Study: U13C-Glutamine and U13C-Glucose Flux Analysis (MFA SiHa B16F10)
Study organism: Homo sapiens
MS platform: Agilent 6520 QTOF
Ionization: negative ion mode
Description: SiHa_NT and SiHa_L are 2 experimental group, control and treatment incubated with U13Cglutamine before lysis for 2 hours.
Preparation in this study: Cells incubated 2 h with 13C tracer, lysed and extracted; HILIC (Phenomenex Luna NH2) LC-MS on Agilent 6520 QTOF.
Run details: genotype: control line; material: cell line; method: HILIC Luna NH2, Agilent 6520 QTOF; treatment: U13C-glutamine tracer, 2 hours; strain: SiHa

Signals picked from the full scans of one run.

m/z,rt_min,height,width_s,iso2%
428.835,17.39,1.2e3,12,63
374.845,17.39,9.5e2,13,-
118.948,17.40,1.1e3,5,-
332.849,17.42,1.8e3,32,-
134.928,17.42,1.7e3,37,-
175.950,17.42,1.2e3,13,-
328.833,17.42,9.7e2,11,-
198.911,17.44,1.1e3,7,-
250.865,17.45,1.1e3,19,-
270.929,17.47,2.2e3,23,-
177.043,17.47,1.1e3,11,-
346.843,17.47,9.9e2,9,-
208.072,17.49,9.5e2,22,-
428.831,17.50,1.4e3,5,-
275.100,17.50,1.3e3,9,-
134.968,17.50,9.8e2,16,-
197.906,17.52,1.8e3,34,-
178.893,17.55,3.1e3,23,-
118.931,17.55,1.8e3,27,-
416.264,17.55,1.0e3,8,-
428.837,17.57,1.5e3,30,-
247.056,17.59,1.4e3,24,-
311.992,17.59,1.3e3,25,-
136.892,17.59,1.1e3,22,-
134.895,17.60,2.6e3,17,-
216.861,17.60,1.6e3,13,-
325.007,17.60,1.2e3,15,-
275.881,17.62,1.3e3,20,-
388.968,17.62,9.8e2,21,-
475.303,17.64,1.1e3,15,-
254.880,17.65,1.6e3,8,-
247.060,17.65,1.1e3,10,-
152.932,17.65,1.0e3,17,-
154.884,17.67,3.0e3,19,-
285.080,17.67,2.9e3,18,-
236.951,17.67,1.8e3,26,-
473.281,17.70,1.0e3,8,-
177.037,17.72,1.3e3,10,-
459.303,17.72,1.1e3,13,-
362.053,17.74,2.3e3,25,-
214.912,17.75,1.4e3,18,-
146.037,17.75,1.1e3,18,-
304.081,17.75,1.1e3,27,-
249.015,17.77,1.9e3,10,-
255.233,17.77,1.4e3,11,-
250.870,17.77,1.1e3,15,-
230.859,17.79,1.4e3,26,-
254.884,17.80,1.7e3,35,-
428.831,17.80,1.3e3,11,-
276.869,17.82,9.4e2,8,-
98.953,17.84,1.5e3,29,-
459.309,17.85,1.0e3,54,-
263.011,17.90,1.6e3,24,-
308.075,17.90,1.3e3,9,-
177.040,17.90,1.1e3,4,-
475.302,17.90,1.0e3,10,-
390.249,17.90,1.0e3,13,-
133.010,17.90,9.7e2,17,-
193.905,17.92,1.1e3,78,-
255.235,17.94,1.3e3,11,-
152.934,17.94,1.0e3,29,-
196.994,17.95,1.3e3,23,-
310.900,17.99,2.6e3,25,-
370.865,18.00,1.2e3,9,-
328.060,18.00,9.5e2,5,-
146.033,18.00,9.5e2,27,-
348.840,18.02,1.1e3,14,-
257.924,18.02,1.0e3,29,-
473.288,18.04,9.6e2,75,-
156.986,18.05,1.8e3,25,-
272.091,18.05,1.5e3,16,-
250.870,18.05,1.1e3,26,-
423.091,18.07,1.1e3,14,-
214.912,18.09,1.9e3,9,-
255.233,18.09,1.3e3,25,-
249.016,18.10,1.9e3,21,-
220.887,18.12,3.2e3,165,-
308.838,18.12,2.5e3,36,-
460.046,18.12,1.3e3,20,-
271.095,18.12,1.1e3,10,-
308.075,18.14,1.1e3,29,-
475.307,18.15,1.1e3,18,-
198.908,18.15,1.0e3,17,-
177.033,18.17,1.4e3,7,-
461.289,18.17,1.3e3,88,-
252.868,18.17,1.0e3,8,-
330.845,18.17,9.4e2,19,-
432.264,18.19,1.3e3,148,-
211.075,18.19,1.3e3,10,-
176.979,18.22,1.7e3,24,-
271.098,18.24,1.4e3,34,-
275.016,18.25,3.0e3,23,-
294.887,18.25,1.6e3,34,-
177.029,18.25,1.4e3,17,-
312.974,18.25,1.3e3,12,-
402.993,18.27,3.1e3,25,-
113.018,18.27,1.4e3,18,-
307.989,18.27,1.3e3,22,-
295.991,18.27,1.3e3,13,-
601.007,18.27,1.3e3,24,-
208.069,18.27,1.2e3,25,-
312.979,18.27,1.2e3,28,-
290.967,18.27,1.0e3,18,-
294.993,18.29,2.7e3,17,-
983.000,18.29,1.7e3,389,-
134.971,18.29,1.2e3,32,-
299.008,18.29,1.1e3,21,-
348.841,18.29,1.1e3,13,-
300.005,18.29,1.0e3,15,-
114.019,18.30,2.9e3,17,-
638.963,18.30,1.5e3,18,-
298.005,18.30,9.3e2,6,-
228.976,18.32,1.8e3,18,-
132.029,18.32,9.8e2,29,-
170.892,18.32,9.3e2,62,-
129.019,18.34,2.5e3,32,-
308.835,18.34,2.2e3,15,-
654.937,18.34,1.8e3,25,-
743.073,18.34,1.1e3,22,-
87.008,18.34,9.6e2,12,-
254.963,18.34,9.6e2,15,-
112.013,18.35,1.0e3,15,-
152.931,18.37,1.0e3,7,-
275.104,18.39,1.2e3,8,-
620.017,18.39,1.1e3,21,-
459.305,18.39,1.1e3,11,-
308.885,18.39,1.1e3,5,-
273.883,18.40,2.9e3,190,-
263.014,18.40,1.7e3,8,-
780.024,18.40,1.5e3,18,-
285.099,18.40,1.3e3,29,-
133.030,18.40,1.3e3,21,-
147.029,18.40,1.1e3,22,-
134.972,18.42,1.1e3,18,-
254.958,18.42,1.1e3,9,-
249.020,18.45,1.8e3,4,-
705.992,18.45,1.6e3,94,-
253.022,18.45,1.5e3,42,-
489.287,18.45,1.1e3,17,-
475.302,18.45,1.1e3,67,-
196.991,18.47,1.1e3,20,-
174.059,18.49,1.9e3,98,-
273.012,18.49,9.3e2,14,-
214.911,18.50,1.8e3,29,-
370.857,18.52,1.6e3,8,37
271.880,18.52,1.3e3,45,-
755.074,18.52,1.0e3,20,-
176.981,18.54,1.6e3,20,-
60.994,18.54,1.0e3,13,-
252.862,18.54,9.5e2,18,-
150.943,18.55,2.4e3,199,-
230.859,18.55,2.4e3,43,-
377.034,18.55,1.1e3,21,-
448.267,18.55,9.3e2,37,-
254.883,18.57,1.3e3,10,-
250.870,18.57,1.1e3,9,-
140.938,18.57,1.0e3,76,-
396.861,18.59,1.7e3,12,-
447.275,18.59,1.5e3,158,-
330.847,18.59,1.2e3,10,-
257.924,18.59,1.1e3,35,-
177.036,18.60,1.3e3,19,-
459.308,18.60,1.1e3,25,-
155.060,18.60,1.0e3,61,-
146.036,18.60,9.8e2,14,-
332.860,18.62,1.1e3,6,-
348.841,18.62,1.0e3,6,-
328.057,18.62,9.3e2,38,-
249.021,18.64,1.9e3,4,-
235.183,18.64,1.1e3,10,-
250.872,18.64,1.0e3,8,-
433.294,18.65,2.4e3,297,-
184.986,18.65,1.3e3,21,-
132.031,18.65,9.4e2,20,-
276.861,18.67,1.0e3,7,-
330.843,18.69,1.3e3,20,-
272.089,18.70,9.5e2,11,-
248.972,18.72,3.0e3,69,-
261.129,18.75,1.0e3,55,-
156.986,18.77,2.0e3,87,-
146.032,18.77,1.5e3,16,-
285.048,18.77,1.4e3,21,-
196.996,18.77,1.3e3,26,-
461.290,18.77,1.2e3,66,-
238.861,18.77,9.8e2,75,-
192.951,18.79,2.3e3,26,-
330.895,18.79,1.5e3,12,-
170.893,18.79,1.0e3,42,-
348.843,18.80,1.4e3,37,-
192.070,18.80,1.3e3,90,-
332.858,18.80,1.1e3,11,-
374.852,18.80,9.8e2,100,-
214.912,18.82,2.4e3,17,-
473.288,18.82,1.1e3,34,-
304.170,18.82,9.8e2,33,-
230.910,18.82,9.8e2,5,-
416.269,18.84,1.5e3,209,-
275.106,18.85,1.4e3,34,-
332.851,18.85,1.1e3,7,-
308.075,18.87,1.3e3,27,-
